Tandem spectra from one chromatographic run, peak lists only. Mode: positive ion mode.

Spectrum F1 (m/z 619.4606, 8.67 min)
617.4690,150 617.3839,119 597.3502,347 563.3717,204 558.0154,202 542.3457,118 540.3160,127 540.0078,441 539.3097,258 513.8169,125 505.3347,338 484.2972,153 481.2634,193 477.9888,114 455.9906,134 455.2798,146 447.2921,442 426.2500,148 389.2527,456 331.2118,137 319.2308,118 313.1988,172 233.1797,207 177.1159,172 175.1380,560 166.0941,118 157.1272,407 144.0851,130 133.0910,338 117.0965,1000 115.0799,302 108.0919,278 99.0858,288 89.0662,164 87.0496,455

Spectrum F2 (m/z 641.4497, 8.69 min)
622.4247,175 621.4178,541 619.3983,94 564.3787,185 563.3783,577 561.3636,105 545.3667,97 506.3405,259 505.3380,546 503.3176,111 487.3323,104 448.3004,179 447.2947,753 445.2803,102 429.2848,112 390.2556,183 389.2547,778 371.2420,147 331.2148,319 313.1995,262 255.1610,141 233.1793,258 186.1296,195 175.1375,543 157.1246,222 157.1089,189 133.0908,145 131.0744,108 117.0959,1000 115.0801,134 108.0912,116 99.0869,120 89.0658,113 87.0514,143

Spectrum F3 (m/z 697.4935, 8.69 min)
679.4275,227 670.9612,128 670.4639,148 622.3845,153 621.3844,347 563.3802,114 563.3375,155 506.3064,121 505.3402,187 505.2991,250 447.2921,328 447.2586,481 390.2610,125 389.2556,415 389.2196,235 331.2164,138 313.2032,280 291.2220,207 233.1785,428 186.1311,173 186.1121,110 177.1131,161 176.1405,133 175.1377,627 175.1030,203 157.1272,311 157.1078,198 133.0910,235 117.0966,1000 117.0598,382 115.0805,193 108.0917,152 101.1011,118 99.0856,198 89.0656,168 87.0510,290

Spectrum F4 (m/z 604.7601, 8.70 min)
578.3657,155 563.3822,406 553.3208,240 520.3243,165 505.3362,493 495.2802,400 491.3071,165 462.2797,145 447.2935,661 437.2397,415 433.2594,274 429.2826,194 404.2436,303 389.2521,659 371.2433,198 331.2098,287 313.2034,417 255.1610,161 233.1798,339 177.1162,243 175.1381,428 157.1253,181 144.0807,204 133.0914,425 117.0966,1000 115.0797,331 89.0652,354 87.0493,199

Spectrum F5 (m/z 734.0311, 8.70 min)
732.4765,118 696.4496,124 695.4521,196 679.4631,211 637.4153,181 621.4224,177 579.3685,161 563.3815,247 521.3303,187 506.3418,112 505.3368,226 487.3314,96 463.2894,252 447.2933,510 405.2469,126 403.2349,121 389.2524,331 347.2061,160 331.2157,175 313.2028,129 233.1783,489 186.1288,267 177.1234,104 176.1378,116 175.1386,717 165.1093,92 157.1264,441 157.1080,237 133.0916,323 131.0751,107 117.0962,1000 115.0808,396 108.0913,328 99.0858,306 89.0640,92 87.0509,170

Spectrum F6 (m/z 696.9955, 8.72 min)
693.9755,140 693.4747,261 679.4291,359 670.9586,177 670.4611,224 621.3826,291 564.3397,122 563.3758,209 563.3392,346 505.3238,228 448.2738,139 447.2921,297 447.2590,275 389.2516,350 389.2221,217 371.2399,108 331.2112,208 331.1770,128 313.2037,155 291.2214,135 234.1840,113 233.1805,323 215.1537,124 186.1294,171 175.1374,917 175.0994,113 157.1277,359 157.1084,154 133.0912,203 117.0967,1000 117.0593,389 115.0801,291 108.0895,204 99.0851,385 89.0649,150 87.0499,198

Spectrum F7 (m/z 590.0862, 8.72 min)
568.3401,271 567.3351,509 564.3872,176 563.3757,449 545.3646,187 509.2929,446 506.3338,229 505.3371,753 487.3254,190 469.2938,174 451.2590,391 447.2941,818 440.2657,256 429.2777,225 393.2126,441 390.2654,225 389.2529,907 371.2418,230 353.2149,252 331.2157,243 313.2033,557 233.1775,165 177.1184,235 175.1372,591 166.0984,166 157.1279,320 133.0907,467 117.0969,1000 115.0815,470 99.0874,438 89.0656,168 87.0503,585

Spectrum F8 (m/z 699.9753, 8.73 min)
679.4363,305 670.4642,268 651.4305,158 622.3883,164 621.3802,443 593.3905,124 564.3452,143 563.3504,365 535.3434,146 505.3062,361 503.3173,112 477.3079,123 448.2931,132 447.2905,411 447.2569,477 390.2556,131 389.2534,455 389.2167,290 371.2422,240 361.2289,144 331.2133,268 331.1774,172 313.1995,199 255.1617,204 233.1807,369 186.1261,337 175.1377,753 175.1015,182 157.1281,279 157.1096,191 133.0929,108 117.0966,1000 117.0598,309 115.0805,339 99.0858,361 81.0743,152

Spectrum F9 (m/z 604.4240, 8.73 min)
604.4188,372 601.3820,378 601.0554,642 577.3688,189 563.3712,284 561.3662,200 553.3227,459 520.8369,218 505.3386,597 495.2844,248 491.3044,334 448.3040,210 447.2921,540 437.2367,333 433.2636,290 404.2406,194 389.2548,1000 371.2430,279 331.2130,302 314.2086,232 313.2014,417 255.1597,342 233.1781,264 197.1194,216 186.1316,250 177.1179,270 175.1391,692 166.0972,198 157.1114,189 144.0833,317 133.0908,518 117.0961,953 115.0799,460 99.0855,300

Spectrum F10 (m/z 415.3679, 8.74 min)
291.1614,26 235.1038,28 205.1264,52 192.1127,23 191.1105,167 177.0950,40 165.0957,26 152.0836,110 151.0807,1000 123.0859,29 97.1075,22

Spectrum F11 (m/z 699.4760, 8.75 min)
697.7570,128 697.4179,122 697.0858,116 680.4374,147 679.4543,224 670.9656,154 670.4576,172 639.7645,143 621.4186,173 621.3792,181 563.3464,339 545.3578,115 506.3445,126 505.3345,460 505.3020,280 448.3008,113 447.2551,317 389.2546,468 371.2445,273 331.2137,216 313.2052,114 255.1599,155 233.1799,344 215.1489,115 186.1306,343 186.1092,182 177.1132,192 175.1372,476 175.0992,119 157.1289,574 133.0904,218 131.0740,127 117.0968,1000 117.0608,248 115.0809,376 99.0860,329

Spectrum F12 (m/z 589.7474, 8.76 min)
586.7228,175 586.3821,272 567.3324,521 563.3804,366 561.3637,170 556.8561,181 527.8420,192 527.3286,179 509.2985,299 505.3434,629 451.2550,390 448.3042,269 447.2935,677 393.2136,500 390.2624,334 389.2549,492 382.2318,173 371.2464,375 331.2066,179 313.2028,409 311.1920,198 233.1780,295 221.1409,172 177.1152,261 175.1388,610 157.1280,261 133.0924,319 131.0774,168 117.0958,1000 115.0805,334 99.0848,353 89.0664,235

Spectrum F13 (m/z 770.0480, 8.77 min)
768.4790,172 767.4804,377 766.5249,126 710.4343,107 709.4397,317 652.3970,102 651.3937,205 593.3519,229 563.3769,167 535.3124,153 505.3328,227 477.2692,187 447.2957,342 429.2871,109 419.2284,262 389.2559,270 371.2426,96 361.1844,202 313.2012,127 291.2211,150 233.1789,437 215.1489,174 205.1134,150 186.1294,230 175.1376,772 172.0961,160 157.1270,258 157.1102,273 147.0692,107 137.1136,174 117.0967,1000 115.0809,337 108.0929,162 103.0444,234 99.0855,356 87.0489,169

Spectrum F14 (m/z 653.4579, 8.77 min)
651.4299,164 650.4157,200 641.3778,182 639.4023,169 625.3752,186 623.4023,219 611.3605,201 609.3835,169 593.3881,241 581.3452,160 579.3660,225 565.3600,151 507.3178,247 491.3167,166 449.2729,220 447.2876,278 433.2792,217 419.2672,216 389.2494,190 375.2160,216 371.2416,175 313.2041,236 233.1779,186 195.1263,163 177.1167,502 176.1411,169 175.1377,805 157.1269,386 144.0821,245 133.0917,845 117.0959,1000 115.0804,421 108.0910,470 99.0853,362 89.0663,340 87.0496,410

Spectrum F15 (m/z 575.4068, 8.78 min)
573.4315,677 573.3599,165 563.3754,466 545.3748,173 534.3338,258 523.3079,344 506.3365,174 505.3334,727 476.8201,157 465.2688,182 447.2960,1000 418.2588,341 407.2297,338 390.2535,336 389.2539,817 349.1880,416 331.2123,421 313.2042,296 233.1788,194 195.1165,219 177.1205,221 175.1379,555 157.1295,272 157.1058,166 133.0916,307 117.0960,666 99.0851,214 89.0654,182 87.0492,206

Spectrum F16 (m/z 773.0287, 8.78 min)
769.4882,150 768.4858,160 767.4741,375 709.4345,558 651.3935,490 621.4109,170 594.3561,151 593.3494,469 563.3774,337 535.3094,441 505.3352,403 477.2693,432 447.2955,530 429.2864,161 419.2308,402 389.2512,556 361.1851,304 331.2088,239 313.2014,350 291.2210,148 263.1526,155 255.1622,144 233.1791,369 205.1111,251 186.1301,468 177.1216,155 175.1377,852 172.0951,197 157.1274,401 157.1082,259 117.0962,1000 115.0812,202 103.0453,376 99.0867,410 87.0489,174 81.0373,179

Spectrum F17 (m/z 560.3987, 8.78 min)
537.3232,414 505.3349,541 479.2854,319 454.2881,365 447.2936,648 429.2844,221 425.7673,188 425.2642,267 389.2526,625 371.2495,274 363.2025,407 331.2126,294 313.2030,472 305.1586,295 255.1625,168 233.1790,223 186.1300,175 177.1155,279 175.1384,789 157.1290,297 133.0897,332 117.0973,1000 115.0811,271 99.0863,196 89.0660,294 87.0500,375

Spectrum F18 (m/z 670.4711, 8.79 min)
661.4507,130 622.4235,223 621.4198,436 564.3826,237 563.3755,589 506.3379,317 505.3376,789 503.3207,112 487.3244,193 448.2980,336 447.2939,1000 390.2633,217 389.2522,866 371.2452,244 331.2106,396 313.2028,329 291.2245,112 233.1794,332 215.1483,137 197.1233,126 186.1297,211 177.1192,146 175.1377,744 157.1261,219 157.1087,295 133.0916,242 117.0966,984 115.0802,186 108.0913,120 99.0867,280 89.0653,168 87.0503,184 81.0383,128

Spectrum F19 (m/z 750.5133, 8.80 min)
748.8224,180 748.4877,278 748.1548,655 747.8206,897 747.4917,1000 723.4532,474 666.4160,160 665.4124,462 621.4208,198 607.3712,363 563.3774,244 549.3268,384 506.3423,131 505.3318,300 491.2860,429 447.2942,504 433.2447,357 390.2578,179 389.2520,374 375.2033,280 371.2455,141 331.2126,242 313.2039,271 233.1805,419 215.1505,230 186.1295,447 175.1374,675 161.0858,204 157.1257,348 117.0965,870 115.0802,197 108.0922,203 103.0448,431 99.0872,349 87.0495,269 81.0373,142

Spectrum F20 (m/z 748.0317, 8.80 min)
746.1828,286 745.8492,352 745.5138,701 745.1809,984 744.8450,1000 723.4498,373 666.4202,182 665.4140,317 607.3736,267 563.3745,196 549.3288,289 505.3388,284 491.2858,366 447.2942,439 433.2474,386 389.2525,423 375.2027,259 313.2019,242 233.1788,497 186.1295,430 179.1031,270 177.1169,211 176.1404,155 175.1380,909 166.1324,199 161.0847,202 157.1269,512 137.1103,170 133.0906,312 117.0969,874 115.0807,304 108.0913,240 103.0456,294 99.0851,317 89.0659,155 87.0502,310

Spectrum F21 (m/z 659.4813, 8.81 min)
655.7674,92 622.4213,146 621.4202,359 564.3799,127 563.3785,423 561.3675,99 506.3428,185 505.3383,435 487.3256,95 448.2977,160 447.2947,680 390.2554,121 389.2529,446 387.2376,82 331.2100,162 313.1978,184 291.2210,154 255.1603,135 233.1786,329 186.1310,132 177.1169,82 175.1379,629 166.0980,87 159.1423,89 157.1273,261 157.1097,97 137.1112,139 133.0909,141 118.0981,81 117.0961,1000 115.0813,414 108.0920,245 99.0865,181 89.0658,179 87.0505,153 59.0580,91

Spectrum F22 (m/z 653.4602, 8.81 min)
651.4238,185 641.3770,374 623.3978,119 621.4199,229 593.3826,158 583.3257,248 564.3603,140 563.3767,266 535.3214,179 525.2856,249 506.3237,149 505.3422,241 503.3125,191 448.2784,139 447.2945,481 445.2787,112 425.3118,119 390.2575,161 389.2556,369 371.2445,198 313.2030,174 233.1804,219 177.1173,191 176.1429,127 175.1375,646 166.0945,208 157.1280,451 144.0825,198 133.0909,399 118.0993,126 117.0968,1000 115.0814,405 108.0925,123 99.0870,312 89.0668,213 87.0510,449

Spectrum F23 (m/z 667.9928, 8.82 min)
664.4271,88 622.4224,197 621.4202,386 619.4024,90 564.3815,137 563.3777,640 561.3630,97 506.3410,252 505.3366,693 503.3190,102 448.2956,219 447.2968,778 429.2852,118 390.2549,161 389.2528,701 371.2439,197 331.2121,332 313.2016,279 291.2220,117 255.1604,90 233.1792,432 215.1503,166 186.1298,385 176.1410,104 175.1378,917 157.1270,367 157.1089,222 137.1118,99 133.0911,80 118.1016,107 117.0965,1000 115.0808,292 108.0909,289 99.0859,292 87.0500,226

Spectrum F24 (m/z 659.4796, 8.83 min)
656.1037,130 640.0835,89 622.4208,196 621.4193,420 619.4122,101 564.3788,217 563.3770,428 561.3590,100 545.3681,80 506.3342,174 505.3376,833 503.3167,92 487.3286,91 448.2979,220 447.2941,916 429.2798,97 390.2584,181 389.2549,917 387.2331,86 371.2422,204 331.2141,366 313.2028,361 291.2211,139 233.1786,518 215.1508,114 186.1274,176 176.1420,118 175.1378,786 157.1271,392 137.1117,163 133.0908,147 117.0973,1000 115.0807,276 108.0926,319 99.0850,259 87.0501,199

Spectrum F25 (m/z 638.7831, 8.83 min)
635.4086,183 621.4218,371 597.3433,445 563.3746,421 542.3348,170 539.3043,293 513.3174,225 506.3415,190 505.3388,580 503.3191,172 484.2907,160 481.2647,255 455.2796,209 447.2920,750 433.2774,189 429.2879,179 389.2558,682 371.2450,293 368.2104,307 331.2115,240 313.2056,280 255.1621,252 233.1804,398 177.1169,390 175.1370,666 157.1178,218 144.0812,211 133.0901,790 117.0958,1000 115.0796,411 99.0854,283 89.0655,363 87.0499,248 81.0365,229

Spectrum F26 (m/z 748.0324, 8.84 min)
746.1885,165 745.8526,362 745.5161,814 745.1821,1000 745.0091,247 744.8480,860 744.5057,323 744.0058,85 737.4991,105 723.4587,105 665.4084,180 607.3749,126 563.3746,114 549.3331,141 505.3327,132 491.2854,127 447.2928,144 447.2606,87 433.2498,126 389.2560,224 375.2036,121 331.2105,89 313.2019,87 291.2200,83 233.1784,200 186.1274,124 175.1376,516 166.1305,82 157.1267,232 157.1075,109 133.0905,82 117.0965,535 115.0803,251 108.0906,126 103.0439,150 99.0869,201

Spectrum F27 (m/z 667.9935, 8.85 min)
664.7603,192 664.4315,222 622.4269,156 621.4186,474 564.3806,239 563.3771,695 561.3617,121 506.3382,226 505.3361,642 503.3248,103 448.3008,204 447.2950,711 445.2798,107 429.2893,90 390.2555,118 389.2539,837 371.2429,262 331.2117,304 313.2017,324 291.2203,93 255.1608,168 233.1796,529 215.1500,130 186.1279,253 176.1425,111 175.1376,816 157.1273,340 157.1082,305 133.0918,90 118.0996,108 117.0962,1000 115.0813,277 108.0924,309 99.0862,230 87.0496,253 81.0378,128

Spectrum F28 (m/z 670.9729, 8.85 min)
669.4410,304 622.4231,135 621.4193,625 619.4087,90 564.3873,183 563.3776,618 561.3605,121 545.3680,102 506.3412,233 505.3370,692 503.3188,89 487.3248,83 449.2998,84 448.2989,233 447.2954,1000 445.2787,76 429.2845,129 390.2572,134 389.2530,816 371.2445,224 331.2128,366 314.2095,76 313.2010,362 255.1621,112 233.1788,430 215.1533,79 186.1294,241 177.1173,79 175.1374,604 157.1259,192 157.1097,241 117.0968,718 115.0806,166 99.0858,217 87.0494,84 81.0387,74

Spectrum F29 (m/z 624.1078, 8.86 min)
622.0312,1000 621.4200,101 612.3695,52 611.3616,83 563.3773,90 553.3194,59 540.0068,95 505.3342,107 495.2796,46 477.9969,35 476.0000,38 448.2959,42 447.2953,139 437.2366,52 433.2675,37 393.2117,37 389.2553,116 375.2253,34 371.2441,34 349.1874,36 346.2010,37 331.2140,53 313.2011,50 291.2202,32 233.1781,67 177.1161,92 175.1368,127 166.0945,33 157.1293,71 144.0823,53 133.0912,126 117.0964,197 115.0811,71 108.0915,55 99.0851,50 89.0647,58

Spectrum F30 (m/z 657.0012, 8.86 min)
655.4323,374 655.0959,793 654.7610,828 621.4206,275 564.3744,95 563.3788,336 545.3705,103 506.3435,136 505.3374,620 448.3076,141 447.2952,728 445.2838,86 429.2838,124 390.2567,95 389.2516,570 371.2397,131 331.2146,169 313.2009,205 291.2205,109 255.1640,102 233.1797,457 186.1285,117 177.1180,81 175.1374,749 157.1273,338 157.1074,149 133.0895,126 118.1003,82 117.0965,1000 115.0808,359 108.0916,119 103.0452,84 99.0869,252 97.0719,82 87.0502,258 81.0380,88

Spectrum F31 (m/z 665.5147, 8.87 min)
661.4603,86 622.4210,134 621.4221,447 619.4021,92 603.4109,68 564.3795,114 563.3779,569 561.3628,75 506.3426,139 505.3353,655 487.3280,68 448.2975,138 447.2939,919 445.2798,76 429.2872,134 390.2585,128 389.2520,478 371.2416,188 331.2127,306 313.2018,271 291.2217,97 255.1615,78 233.1781,372 215.1497,99 186.1290,186 176.1429,81 175.1381,616 157.1279,312 157.1082,280 133.0901,104 117.0962,1000 115.0808,426 108.0919,239 99.0863,287 87.0495,180 81.0369,93

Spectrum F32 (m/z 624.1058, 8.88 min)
622.0302,1000 621.9612,45 621.4177,86 611.3624,99 607.3868,34 578.3683,51 564.3788,47 563.3793,105 553.3184,87 540.0099,96 505.3362,102 495.2833,73 491.3043,72 462.2866,49 448.3026,56 447.2956,164 437.2391,119 433.2636,40 389.2528,141 371.2428,62 331.2130,56 313.2003,64 233.1794,71 177.1187,68 175.1374,170 157.1288,57 157.1081,52 144.0825,66 133.0905,132 117.0968,240 115.0822,45 99.0858,92 89.0659,63 87.0509,42

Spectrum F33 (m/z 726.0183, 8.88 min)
722.5013,135 699.9834,100 679.4295,219 622.4122,112 621.3965,143 563.3731,182 563.3432,220 505.3360,292 505.3088,239 447.2924,316 447.2573,180 389.2503,303 389.2200,218 371.2480,132 349.2626,110 331.2116,96 331.1757,93 313.2032,176 291.2213,130 234.1802,124 233.1786,523 186.1287,194 176.1418,97 175.1373,792 175.1014,188 157.1268,500 137.1109,169 133.0904,124 118.0981,94 117.0962,1000 117.0603,254 115.0811,308 108.0921,215 99.0861,354 87.0496,182 81.0376,90

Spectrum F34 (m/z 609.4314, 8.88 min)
567.3406,318 563.3784,339 527.3388,107 509.2968,252 506.3396,119 505.3359,397 498.3122,160 469.2944,154 451.2531,207 447.2969,663 429.2880,109 393.2136,436 390.2538,111 389.2542,425 382.2282,251 375.2416,104 371.2379,161 331.2119,258 313.2036,194 233.1780,258 221.1417,102 177.1161,187 175.1370,576 166.0956,123 157.1280,251 133.0917,384 117.0962,1000 115.0810,303 99.0860,288 89.0662,146 87.0504,120

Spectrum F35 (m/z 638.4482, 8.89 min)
636.4134,122 636.0715,117 635.7447,368 635.4116,954 635.0773,1000 634.7396,308 621.4280,246 597.3506,211 563.3763,267 542.3335,163 539.3086,202 505.3355,330 487.3323,168 455.7721,106 455.2712,158 447.2981,628 429.2905,137 389.2542,358 331.2134,215 313.2009,175 233.1797,333 221.1413,163 188.1095,123 177.1190,204 175.1376,341 157.1272,216 133.0908,276 117.0971,712 115.0814,213 108.0920,147 103.0432,119 99.0856,370 89.0664,226 87.0494,336

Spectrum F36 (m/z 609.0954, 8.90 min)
585.8726,145 585.3815,204 567.3369,363 563.3771,462 527.3284,184 509.2935,258 506.3411,165 505.3376,542 498.3176,154 469.2898,170 451.2557,339 448.3026,226 447.2953,648 440.2742,186 411.2519,160 393.2103,473 389.2537,493 382.2286,252 371.2432,196 331.2125,398 313.2013,254 233.1820,219 177.1168,262 175.1381,628 166.0949,166 157.1258,228 157.1115,163 144.0827,239 133.0908,384 117.0969,1000 115.0810,272 99.0859,256 89.0659,459 87.0500,160

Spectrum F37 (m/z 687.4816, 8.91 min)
683.4211,176 681.4387,259 653.4128,197 637.4142,256 625.3798,189 623.3978,186 593.3895,179 581.3455,176 579.3708,204 565.3585,169 535.3504,210 521.3301,206 507.3147,175 505.3323,231 491.3116,179 477.3091,174 463.2896,161 447.2960,170 437.2353,173 407.2278,195 391.2356,292 349.1852,252 283.1788,168 233.1777,366 221.1419,176 177.1165,408 175.1378,683 157.1254,356 144.0818,209 133.0913,1000 117.0969,918 115.0814,368 99.0851,372 89.0658,429 87.0497,291

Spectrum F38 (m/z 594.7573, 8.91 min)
592.3846,186 581.3550,374 563.3804,398 534.3483,194 523.3127,354 505.3375,455 476.3008,178 465.2705,309 448.3009,224 447.2931,814 418.2549,223 407.2281,334 389.2509,545 371.2426,320 349.1870,353 331.2114,264 327.2094,184 313.2018,417 255.1603,189 233.1771,345 221.1433,155 177.1173,321 175.1379,724 157.1262,382 144.0843,177 133.0911,562 117.0967,1000 115.0802,250 99.0856,205 89.0663,215 87.0506,287

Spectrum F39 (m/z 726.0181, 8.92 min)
723.4924,221 722.9986,334 722.4970,718 721.9975,161 699.4771,115 679.4296,208 674.4467,113 674.1116,127 621.4152,174 621.3867,156 563.3713,120 563.3375,127 506.3395,105 505.3063,304 447.2857,213 389.2539,198 389.2145,173 371.2433,108 331.2137,127 313.2043,107 291.2229,128 233.1791,325 215.1510,115 186.1302,226 175.1377,896 166.1336,198 157.1286,382 157.1086,247 137.1121,125 117.0970,1000 117.0598,231 115.0803,361 108.0911,272 101.1015,116 99.0857,285 87.0498,147

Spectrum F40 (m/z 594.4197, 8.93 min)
592.3853,222 581.3503,544 563.3769,510 534.3414,155 523.3098,255 505.3325,805 476.2968,212 465.2672,303 448.2949,172 447.2960,989 409.2638,150 407.2262,349 393.2093,148 390.2575,161 389.2530,1000 380.2401,136 371.2453,188 360.2202,135 349.1856,468 331.2109,326 313.2043,259 233.1782,311 177.1171,176 175.1370,561 157.1272,327 144.0843,220 133.0922,469 117.0965,930 115.0805,317 99.0863,276 89.0651,256 87.0497,317

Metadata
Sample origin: Mus musculus
MS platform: impact
Study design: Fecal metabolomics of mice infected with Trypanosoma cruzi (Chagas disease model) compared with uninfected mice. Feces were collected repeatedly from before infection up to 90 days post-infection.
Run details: infection phase: post; time: day 24 post-infection; method: LC-MS C18 positive ESI, maXis Impact; extract: 50% methanol; health: Chagas disease (infected); treatment: Trypanosoma cruzi infection (CL+Luc); latitude and longitude as deposited: 32.84 N, 117.26 W; material: feces
MassIVE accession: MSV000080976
